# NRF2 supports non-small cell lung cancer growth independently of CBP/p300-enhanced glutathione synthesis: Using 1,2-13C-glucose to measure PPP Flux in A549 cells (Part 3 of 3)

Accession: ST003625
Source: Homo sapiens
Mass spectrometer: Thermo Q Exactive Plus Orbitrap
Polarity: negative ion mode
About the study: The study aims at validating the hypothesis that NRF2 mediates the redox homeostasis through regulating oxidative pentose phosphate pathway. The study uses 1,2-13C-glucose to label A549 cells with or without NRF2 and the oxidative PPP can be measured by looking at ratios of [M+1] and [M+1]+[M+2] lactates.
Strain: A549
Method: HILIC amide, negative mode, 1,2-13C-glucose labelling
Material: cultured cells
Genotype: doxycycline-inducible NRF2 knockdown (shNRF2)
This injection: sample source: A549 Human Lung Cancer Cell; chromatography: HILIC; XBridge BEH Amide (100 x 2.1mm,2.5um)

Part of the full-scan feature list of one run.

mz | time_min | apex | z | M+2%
61.017 | 2.71 | 1.7e6 | - | -
125.899 | 2.72 | 4.5e5 | - | -
248.987 | 2.72 | 4.3e5 | - | -
61.017 | 2.74 | 1.7e6 | - | -
158.081 | 2.75 | 5.1e5 | - | -
125.899 | 2.75 | 5.2e5 | - | -
134.046 | 2.76 | 1.3e6 | - | -
96.921 | 2.76 | 1.6e6 | - | -
230.140 | 2.78 | 9.4e5 | 1 | -
201.053 | 2.79 | 4.9e5 | - | -
128.034 | 2.80 | 1.7e6 | - | -
329.209 | 2.80 | 4.6e5 | 1 | -
144.066 | 2.80 | 3.4e6 | 1 | -
134.046 | 2.80 | 1.3e6 | - | -
128.034 | 2.81 | 1.9e6 | - | -
257.925 | 2.81 | 4.4e5 | - | -
134.046 | 2.82 | 1.3e6 | - | -
96.921 | 2.83 | 1.8e6 | - | -
96.968 | 2.83 | 1.5e6 | - | -
139.984 | 2.83 | 1.9e6 | - | -
330.150 | 2.85 | 1.4e6 | - | -
276.932 | 2.85 | 6.7e5 | - | -
125.899 | 2.85 | 4.4e5 | - | -
258.921 | 2.86 | 1.5e6 | - | -
174.076 | 2.86 | 3.9e5 | - | -
60.016 | 2.86 | 3.9e6 | - | -
128.034 | 2.86 | 2.3e6 | - | -
96.921 | 2.87 | 1.7e6 | - | -
263.104 | 2.87 | 3.3e6 | 1 | -
261.055 | 2.87 | 2.3e6 | 1 | 8
139.984 | 2.88 | 1.5e6 | 1 | -
61.017 | 2.89 | 1.5e6 | - | -
96.921 | 2.90 | 2.0e6 | - | -
125.899 | 2.90 | 4.1e5 | - | -
96.968 | 2.91 | 1.3e6 | - | -
128.034 | 2.93 | 2.9e6 | - | -
258.055 | 2.93 | 2.6e6 | - | -
187.061 | 2.94 | 1.2e6 | 1 | -
252.088 | 2.94 | 4.4e5 | - | -
61.017 | 2.95 | 1.3e6 | - | -
61.987 | 2.96 | 1.1e6 | - | -
60.016 | 2.96 | 2.8e6 | - | -
96.921 | 2.96 | 2.4e6 | - | -
61.017 | 2.97 | 1.2e6 | - | -
208.061 | 2.97 | 1.1e6 | 1 | -
128.034 | 2.98 | 3.6e6 | - | -
116.927 | 2.98 | 4.4e5 | - | -
96.968 | 2.99 | 5.2e6 | - | -
108.901 | 2.99 | 1.4e6 | - | -
61.987 | 2.99 | 1.1e6 | - | -
132.945 | 2.99 | 6.4e5 | - | -
96.921 | 3.00 | 2.5e6 | - | -
144.066 | 3.00 | 2.4e6 | 1 | -
61.017 | 3.00 | 1.0e6 | - | -
128.034 | 3.01 | 4.2e6 | - | -
130.041 | 3.02 | 4.2e5 | - | -
108.901 | 3.02 | 3.0e6 | - | -
110.898 | 3.02 | 1.9e6 | - | -
70.945 | 3.02 | 1.1e6 | - | -
60.016 | 3.04 | 2.4e6 | - | -
263.104 | 3.04 | 1.3e6 | 1 | -
181.050 | 3.04 | 9.1e5 | 1 | -
134.046 | 3.04 | 1.5e6 | - | -
130.041 | 3.04 | 4.7e5 | - | -
261.055 | 3.05 | 4.5e5 | 1 | -
72.942 | 3.06 | 9.8e5 | - | -
96.921 | 3.07 | 3.2e6 | - | -
70.945 | 3.07 | 1.2e6 | - | -
110.898 | 3.07 | 1.1e6 | - | -
132.945 | 3.07 | 9.3e5 | - | -
174.946 | 3.07 | 8.0e5 | - | -
208.061 | 3.07 | 7.4e5 | 1 | -
96.968 | 3.09 | 4.5e6 | - | -
78.958 | 3.09 | 2.0e6 | - | -
103.039 | 3.09 | 7.1e5 | - | -
134.046 | 3.10 | 1.5e6 | - | -
70.945 | 3.10 | 1.2e6 | - | -
256.023 | 3.10 | 7.5e5 | - | -
141.016 | 3.10 | 4.3e5 | - | -
215.032 | 3.11 | 1.7e6 | 1 | 34
132.867 | 3.11 | 3.6e6 | - | -
72.942 | 3.12 | 1.1e6 | - | -
96.968 | 3.14 | 3.7e6 | - | -
526.350 | 3.14 | 2.3e6 | 1 | -
280.132 | 3.14 | 8.2e5 | 1 | 35
178.063 | 3.14 | 7.3e5 | 1 | 30
101.060 | 3.14 | 6.3e5 | - | -
134.073 | 3.14 | 8.8e5 | 1 | 32
316.109 | 3.14 | 7.5e5 | 1 | 62
232.925 | 3.15 | 5.6e5 | - | -
166.017 | 3.15 | 2.4e6 | - | -
172.957 | 3.15 | 5.2e5 | - | -
72.942 | 3.15 | 1.2e6 | - | -
134.046 | 3.16 | 1.5e6 | - | -
134.073 | 3.17 | 4.1e5 | - | -
70.945 | 3.17 | 1.5e6 | - | -
158.081 | 3.17 | 5.7e5 | 1 | -
60.016 | 3.18 | 1.3e6 | - | -
99.925 | 3.18 | 7.9e5 | - | -
70.945 | 3.18 | 1.4e6 | - | -
174.045 | 3.18 | 1.1e6 | 1 | 67
61.987 | 3.18 | 1.1e6 | - | -
116.034 | 3.18 | 6.3e5 | - | -
129.038 | 3.19 | 6.0e5 | - | -
72.942 | 3.21 | 1.2e6 | - | -
129.038 | 3.22 | 7.0e5 | - | -
112.998 | 3.22 | 8.6e5 | - | -
91.030 | 3.23 | 4.4e5 | - | -
134.046 | 3.24 | 1.5e6 | - | -
78.958 | 3.25 | 2.3e6 | - | -
174.946 | 3.25 | 7.8e5 | - | -
134.046 | 3.25 | 1.4e6 | - | -
72.942 | 3.25 | 1.2e6 | - | -
108.901 | 3.25 | 1.2e6 | - | -
132.867 | 3.26 | 2.4e6 | - | -
216.124 | 3.26 | 3.5e6 | - | -
263.104 | 3.27 | 2.5e6 | 1 | -
96.921 | 3.27 | 4.0e6 | - | -
187.097 | 3.28 | 2.6e6 | 1 | -
217.127 | 3.28 | 4.0e5 | - | -
72.942 | 3.29 | 1.3e6 | - | -
129.038 | 3.29 | 8.6e5 | - | -
96.968 | 3.30 | 4.1e6 | - | -
259.112 | 3.30 | 2.5e6 | 1 | 4
117.018 | 3.30 | 1.7e6 | - | -
89.023 | 3.30 | 4.6e6 | - | -
70.945 | 3.30 | 1.7e6 | - | -
72.942 | 3.30 | 1.3e6 | - | -
246.135 | 3.30 | 4.8e5 | - | -
90.026 | 3.31 | 1.7e6 | - | -
130.041 | 3.32 | 1.1e6 | - | -
130.888 | 3.32 | 4.9e5 | - | -
526.166 | 3.32 | 4.4e5 | - | -
129.018 | 3.32 | 4.1e5 | - | -
265.030 | 3.32 | 4.7e6 | - | -
263.023 | 3.32 | 4.2e6 | 1 | -
148.990 | 3.32 | 3.2e6 | - | -
131.009 | 3.32 | 1.9e6 | - | -
150.997 | 3.32 | 1.8e6 | - | -
227.067 | 3.32 | 1.7e6 | - | -
208.061 | 3.32 | 1.7e6 | - | -
267.036 | 3.32 | 1.6e6 | - | -
200.039 | 3.32 | 1.5e6 | - | -
75.008 | 3.32 | 1.4e6 | - | -
131.034 | 3.32 | 1.4e6 | - | -
145.050 | 3.32 | 6.6e5 | - | -
203.056 | 3.32 | 6.2e5 | - | -
146.045 | 3.32 | 6.0e5 | - | -
162.022 | 3.32 | 5.7e5 | - | -
329.028 | 3.32 | 5.0e5 | - | -
172.061 | 3.32 | 4.3e5 | - | -
76.011 | 3.32 | 4.1e5 | - | -
148.006 | 3.33 | 5.0e6 | 1 | -
124.990 | 3.33 | 4.3e6 | - | -
125.000 | 3.33 | 2.6e6 | - | -
190.017 | 3.33 | 2.2e6 | - | -
127.007 | 3.33 | 1.8e6 | - | -
117.026 | 3.33 | 1.2e6 | - | -
126.997 | 3.33 | 1.2e6 | - | -
113.023 | 3.33 | 1.2e6 | - | -
175.024 | 3.33 | 1.1e6 | - | -
159.029 | 3.33 | 1.1e6 | - | -
116.034 | 3.33 | 1.0e6 | - | -
177.022 | 3.33 | 9.7e5 | - | -
163.024 | 3.33 | 8.4e5 | - | -
158.045 | 3.33 | 6.8e5 | - | -
120.011 | 3.33 | 6.5e5 | - | -
222.044 | 3.33 | 5.9e5 | - | -
373.235 | 3.33 | 4.9e5 | - | -
83.013 | 3.33 | 4.9e5 | - | -
171.077 | 3.33 | 4.7e5 | - | -
182.012 | 3.33 | 4.7e5 | - | -
183.077 | 3.33 | 4.3e5 | - | -
116.030 | 3.33 | 3.9e5 | - | -
145.013 | 3.33 | 3.7e6 | - | -
137.986 | 3.33 | 3.2e6 | - | -
160.061 | 3.33 | 2.8e6 | 1 | -
100.039 | 3.33 | 2.7e6 | - | -
115.020 | 3.33 | 2.2e6 | - | -
144.029 | 3.33 | 1.6e6 | - | -
145.061 | 3.33 | 1.2e6 | - | -
112.039 | 3.33 | 9.8e5 | - | -
70.029 | 3.33 | 9.3e5 | - | -
222.011 | 3.33 | 8.0e5 | - | -
114.023 | 3.33 | 6.3e5 | - | -
129.004 | 3.33 | 6.2e5 | - | -
136.060 | 3.33 | 5.7e5 | - | -
327.022 | 3.33 | 5.5e5 | - | -
298.011 | 3.33 | 5.2e5 | - | -
72.992 | 3.33 | 5.0e5 | - | -
175.060 | 3.33 | 4.9e5 | - | -
80.964 | 3.33 | 4.5e5 | - | -
309.011 | 3.33 | 4.2e5 | - | -
173.045 | 3.33 | 3.9e5 | - | -
251.014 | 3.33 | 3.7e6 | - | -
131.009 | 3.33 | 3.0e6 | - | -
249.007 | 3.33 | 2.9e6 | - | -
155.045 | 3.33 | 1.8e6 | - | -
226.968 | 3.33 | 1.7e6 | - | -
162.067 | 3.33 | 1.5e6 | - | -
